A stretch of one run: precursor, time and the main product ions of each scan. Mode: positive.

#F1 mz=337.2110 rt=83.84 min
Mz: [177.190, 183.122, 193.214, 204.190, 205.184, 234.150, 239.225, 245.200, 249.097, 249.927, 261.203, 263.232, 275.216, 277.284, 279.140, 283.210, 294.709, 295.761, 297.106, 301.283, 301.933, 303.082, 309.051, 319.233, 320.354, 321.171]
height: [5, 18, 14, 32, 7, 9, 6, 7, 10, 20, 7, 8, 12, 13, 29, 8, 7, 24, 12, 37, 10, 7, 12, 62, 100, 11]

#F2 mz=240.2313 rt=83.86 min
Mz: [83.100, 123.159, 136.151, 138.155, 140.184, 141.172, 166.151, 168.182, 180.169, 181.076, 182.095, 183.233, 195.236, 198.218, 207.178, 210.059, 212.141, 222.188, 223.185]
height: [12, 17, 13, 4, 11, 21, 13, 36, 100, 57, 90, 7, 27, 5, 6, 6, 18, 66, 61]

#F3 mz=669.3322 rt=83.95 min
Mz: [295.308, 311.354, 340.101, 552.638, 651.598, 652.407]
height: [72, 5, 22, 34, 38, 100]

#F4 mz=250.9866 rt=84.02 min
Mz: [176.052, 223.976, 241.987, 250.987]
height: [4, 23, 73, 100]

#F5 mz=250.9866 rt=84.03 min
Mz: [117.117, 123.093, 132.020, 149.061, 174.973, 176.154, 181.161, 189.030, 191.200, 193.159, 195.192, 233.130]
height: [6, 18, 6, 9, 9, 16, 7, 4, 15, 6, 13, 100]

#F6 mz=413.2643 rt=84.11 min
Mz: [171.087, 255.157, 301.174, 302.190, 313.379, 353.429, 356.312, 395.296, 396.270]
height: [8, 5, 100, 17, 5, 14, 4, 18, 6]

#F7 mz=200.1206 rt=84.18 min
Mz: [57.998, 73.087, 95.079, 101.996, 103.076, 140.137, 154.202, 157.200, 158.071, 159.134, 167.204, 171.933, 182.160, 183.079]
height: [9, 5, 12, 4, 31, 53, 20, 8, 12, 21, 10, 4, 26, 100]

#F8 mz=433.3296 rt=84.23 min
Mz: [99.094, 127.040, 141.185, 148.989, 275.092, 289.096, 293.172, 307.274, 320.985, 322.969, 415.438]
height: [19, 73, 68, 19, 99, 100, 28, 23, 11, 7, 8]

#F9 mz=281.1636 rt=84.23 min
Mz: [149.023, 150.026, 151.027, 185.861, 188.958, 199.935]
height: [59, 100, 79, 15, 14, 12]

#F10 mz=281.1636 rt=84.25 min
Mz: [149.140, 150.100, 151.128, 205.063, 206.079, 207.095, 245.227, 263.318]
height: [10, 8, 17, 30, 34, 100, 4, 13]

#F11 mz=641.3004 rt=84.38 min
Mz: [267.273, 340.088, 524.736, 622.633, 624.165]
height: [42, 14, 5, 4, 100]

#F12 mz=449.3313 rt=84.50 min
Mz: [85.094, 141.180, 149.102, 150.143, 289.084, 290.255, 291.196, 308.105, 309.274, 391.240, 392.433, 393.168, 431.425]
height: [35, 72, 8, 5, 47, 93, 100, 36, 54, 7, 6, 5, 24]

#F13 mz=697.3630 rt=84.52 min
Mz: [305.298, 311.254, 323.357, 339.954, 566.784, 580.792, 599.711, 678.924, 680.360]
height: [16, 14, 80, 26, 9, 22, 6, 10, 100]

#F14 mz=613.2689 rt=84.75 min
Mz: [239.270, 264.292, 340.063, 356.042, 357.072, 553.276, 569.501, 596.100, 596.766]
height: [26, 4, 19, 10, 5, 7, 5, 100, 4]

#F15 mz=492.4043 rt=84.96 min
Mz: [130.093, 135.057, 159.024, 224.118, 247.238, 264.262, 270.271, 275.260, 277.348, 306.857, 307.986, 325.246, 357.364, 358.889, 362.438, 407.196, 407.822, 414.492, 416.418, 430.110, 431.275, 434.319, 436.316, 446.297, 447.459, 448.463, 450.442, 452.095, 474.327, 475.822, 483.254, 483.995]
height: [5, 6, 6, 13, 7, 5, 14, 5, 9, 10, 7, 15, 8, 6, 5, 7, 5, 5, 8, 6, 5, 29, 12, 4, 100, 8, 18, 4, 76, 10, 20, 8]

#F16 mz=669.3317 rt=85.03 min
Mz: [277.310, 283.301, 295.301, 340.120, 552.735, 650.839, 652.299]
height: [4, 4, 54, 19, 13, 7, 100]

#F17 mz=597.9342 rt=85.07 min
Mz: [160.991, 168.173, 205.112, 225.165, 249.925, 272.279, 302.175, 307.275, 332.317, 339.269, 348.138, 357.274, 361.309, 375.188, 389.421, 413.059, 423.391, 431.376, 504.532, 510.292, 512.522, 513.448, 524.562, 525.314, 537.365, 538.010, 539.079, 540.200, 548.905, 562.401, 563.383, 575.377, 579.533, 580.554, 581.453, 589.515]
height: [40, 21, 19, 12, 22, 23, 11, 13, 14, 17, 18, 14, 12, 34, 14, 28, 30, 18, 17, 26, 45, 65, 68, 24, 27, 21, 15, 39, 10, 28, 26, 11, 48, 100, 97, 48]

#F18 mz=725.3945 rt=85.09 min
Mz: [340.068, 361.359, 362.321, 364.319, 365.405, 366.441, 397.357, 439.376, 477.320, 541.377, 542.757, 574.885, 578.764, 580.636, 591.122, 602.600, 605.785, 608.803, 627.728, 663.003, 666.627, 667.654, 706.938, 707.723, 708.500, 717.155]
height: [18, 8, 7, 27, 13, 5, 5, 5, 5, 9, 5, 5, 4, 4, 7, 4, 5, 100, 29, 4, 44, 16, 15, 42, 31, 15]

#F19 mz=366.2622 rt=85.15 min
Mz: [98.107, 111.023, 122.100, 125.129, 141.009, 153.196, 196.040, 199.106, 199.925, 205.067, 226.238, 249.109, 255.174, 281.009, 281.941, 294.144, 295.179, 295.920, 306.318, 307.254, 308.208, 309.168, 311.302, 318.230, 320.220, 321.272, 322.329, 323.271, 324.291, 330.292, 333.310, 340.164, 347.721, 348.350, 349.308, 350.241]
height: [6, 13, 7, 14, 17, 27, 6, 5, 11, 12, 10, 10, 5, 25, 11, 12, 13, 8, 19, 21, 21, 100, 18, 26, 12, 39, 69, 27, 10, 19, 14, 15, 11, 55, 52, 26]

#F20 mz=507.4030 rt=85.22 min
Mz: [191.106, 271.043, 333.163, 405.436, 446.245]
height: [100, 52, 51, 56, 53]

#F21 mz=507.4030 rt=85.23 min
Mz: [151.200, 167.835, 172.189, 177.202, 195.181, 225.124, 241.050, 243.103, 251.127, 253.029, 283.112, 292.069, 307.313, 309.240, 337.163, 341.251, 351.208, 358.089, 382.342, 391.283, 395.080, 395.763, 410.371, 422.104, 445.203, 447.468, 448.353, 449.245, 450.489, 463.776, 466.109, 478.516, 489.262, 490.326, 495.240, 498.320]
height: [17, 23, 22, 12, 27, 22, 23, 34, 18, 40, 27, 23, 15, 19, 19, 15, 13, 16, 13, 13, 72, 19, 15, 31, 15, 29, 32, 68, 54, 14, 18, 30, 100, 81, 26, 53]

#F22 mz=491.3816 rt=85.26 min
Mz: [149.162, 168.160, 175.081, 183.213, 190.827, 193.208, 246.098, 249.142, 251.026, 252.185, 266.303, 287.150, 295.251, 307.176, 319.129, 325.357, 333.368, 334.401, 340.095, 348.117, 353.731, 354.981, 379.316, 383.339, 389.295, 391.449, 405.073, 407.029, 418.424, 431.250, 433.430, 435.508, 465.273, 473.506, 474.397, 483.039]
height: [18, 19, 9, 13, 16, 17, 9, 17, 14, 12, 9, 15, 23, 29, 21, 10, 21, 11, 26, 13, 11, 14, 20, 9, 14, 11, 16, 38, 10, 48, 45, 78, 21, 100, 50, 21]

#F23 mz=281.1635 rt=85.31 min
Mz: [112.066, 136.838, 145.882, 149.023, 150.026, 151.028, 154.161]
height: [13, 17, 14, 63, 84, 100, 14]

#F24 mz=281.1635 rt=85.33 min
Mz: [149.067, 150.020, 151.079, 205.113, 206.103, 207.100, 263.271]
height: [6, 16, 12, 23, 36, 100, 19]

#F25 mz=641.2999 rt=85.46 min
Mz: [267.219, 340.059, 622.479, 624.171]
height: [33, 11, 5, 100]

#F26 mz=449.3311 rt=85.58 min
Mz: [99.087, 141.168, 149.015, 289.161, 290.185, 291.170, 295.219, 307.215, 308.308, 309.262, 364.861, 376.248, 391.199, 393.152, 431.465, 432.414]
height: [21, 89, 9, 47, 96, 100, 6, 11, 31, 35, 5, 9, 8, 6, 23, 10]

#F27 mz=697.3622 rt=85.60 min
Mz: [311.326, 323.296, 340.025, 580.803, 599.557, 637.375, 661.767, 678.621, 679.697, 680.512]
height: [10, 100, 22, 17, 5, 13, 5, 6, 30, 87]

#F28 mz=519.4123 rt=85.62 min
Mz: [123.163, 137.109, 139.109, 151.169, 179.183, 251.202, 268.796, 275.294, 281.793, 287.264, 303.061, 332.198, 336.170, 350.351, 351.423, 355.390, 370.457, 384.394, 407.316, 417.051, 434.164, 443.163, 445.383, 455.490, 456.200, 457.505, 459.394, 461.282, 477.282, 491.517, 496.185, 501.610, 502.511, 503.555, 508.484, 511.071]
height: [13, 6, 5, 7, 5, 5, 4, 7, 4, 7, 6, 10, 12, 16, 8, 13, 6, 5, 27, 4, 9, 7, 25, 7, 4, 6, 9, 22, 11, 9, 5, 100, 22, 6, 26, 5]

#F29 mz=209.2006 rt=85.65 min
Mz: [149.033, 153.086, 167.012, 182.208, 190.989]
height: [100, 4, 41, 12, 77]

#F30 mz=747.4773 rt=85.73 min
Mz: [109.102, 150.055, 162.074, 168.197, 175.191, 184.073, 194.939, 210.119, 260.021, 274.998, 299.186, 469.326, 486.131, 559.000, 601.874]
height: [6, 8, 7, 6, 6, 100, 8, 6, 6, 7, 6, 13, 7, 6, 7]

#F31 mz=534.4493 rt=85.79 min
Mz: [135.056, 147.808, 259.117, 263.896, 288.909, 300.908, 304.902, 306.918, 320.922, 322.916, 341.384, 347.920, 372.844, 415.858, 431.859, 474.870, 475.873, 492.881, 493.881]
height: [5, 4, 5, 5, 23, 15, 7, 7, 6, 11, 5, 28, 8, 32, 6, 100, 24, 15, 8]

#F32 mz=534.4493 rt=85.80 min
Mz: [123.154, 184.125, 237.220, 292.259, 296.352, 415.896, 448.387, 449.458, 464.059, 474.962, 490.120, 516.351, 517.468, 518.428]
height: [16, 12, 15, 21, 41, 30, 16, 18, 18, 100, 27, 18, 95, 15]

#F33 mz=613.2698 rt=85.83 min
Mz: [239.219, 340.081, 357.057, 358.137, 553.448, 554.193, 594.605, 596.086, 596.694, 604.524]
height: [20, 10, 11, 6, 9, 4, 4, 100, 5, 5]

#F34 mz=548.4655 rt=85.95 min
Mz: [152.072, 170.178, 177.134, 237.233, 253.244, 294.252, 310.178, 325.347, 326.858, 345.407, 346.911, 377.396, 399.062, 408.054, 412.301, 418.504, 435.386, 437.083, 456.375, 460.204, 463.075, 465.848, 467.498, 473.439, 478.737, 480.701, 489.596, 490.454, 500.923, 504.367, 512.563, 513.666, 530.767, 531.554, 533.428, 540.846]
height: [5, 5, 10, 10, 6, 5, 6, 5, 6, 4, 5, 4, 5, 4, 6, 6, 10, 7, 6, 5, 6, 8, 9, 5, 7, 6, 6, 14, 4, 8, 6, 7, 40, 100, 13, 14]

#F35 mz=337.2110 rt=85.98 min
Mz: [95.007, 111.137, 127.017, 137.045, 179.034, 181.128, 183.204, 237.183, 240.740, 245.284, 252.940, 266.326, 267.319, 277.170, 278.285, 279.100, 279.974, 294.878, 299.280, 301.252, 305.975, 319.363]
height: [4, 6, 13, 23, 13, 5, 12, 4, 11, 11, 4, 23, 9, 22, 19, 11, 5, 10, 20, 21, 9, 100]

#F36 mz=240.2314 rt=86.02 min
Mz: [58.040, 93.121, 100.133, 123.136, 136.139, 141.166, 143.170, 150.093, 153.180, 156.197, 164.180, 165.099, 166.117, 168.164, 180.037, 181.184, 182.142, 183.152, 184.144, 194.163, 196.961, 198.236, 223.180]
height: [5, 13, 100, 6, 7, 24, 5, 5, 4, 11, 12, 4, 6, 6, 96, 58, 59, 5, 7, 63, 6, 15, 56]

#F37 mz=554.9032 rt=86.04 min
Mz: [253.152, 469.434, 470.403, 497.379, 536.632, 537.816]
height: [5, 8, 17, 5, 36, 100]

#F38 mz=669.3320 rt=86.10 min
Mz: [277.264, 295.317, 340.091, 552.749, 609.583, 652.144]
height: [7, 56, 25, 21, 4, 100]

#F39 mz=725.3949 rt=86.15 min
Mz: [175.196, 333.385, 340.047, 361.244, 364.431, 365.336, 390.430, 428.511, 437.446, 556.940, 572.226, 578.550, 608.804, 621.595, 627.551, 640.653, 666.582, 667.559, 669.529, 706.915, 707.765, 708.452, 717.383]
height: [4, 18, 9, 5, 21, 42, 5, 4, 5, 5, 4, 10, 94, 6, 21, 9, 100, 9, 4, 12, 38, 50, 11]

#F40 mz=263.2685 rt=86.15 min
Mz: [132.138]
height: [100]

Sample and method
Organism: Homo sapiens
Instrument: LTQ Orbitrap Velos
Preparation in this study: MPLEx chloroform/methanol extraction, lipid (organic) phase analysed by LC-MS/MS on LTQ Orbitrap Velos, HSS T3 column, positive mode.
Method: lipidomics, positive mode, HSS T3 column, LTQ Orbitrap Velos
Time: 24 h
Material: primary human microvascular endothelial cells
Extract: MPLEx chloroform phase (lipids)
Treatment: icMERS-CoV infection
Data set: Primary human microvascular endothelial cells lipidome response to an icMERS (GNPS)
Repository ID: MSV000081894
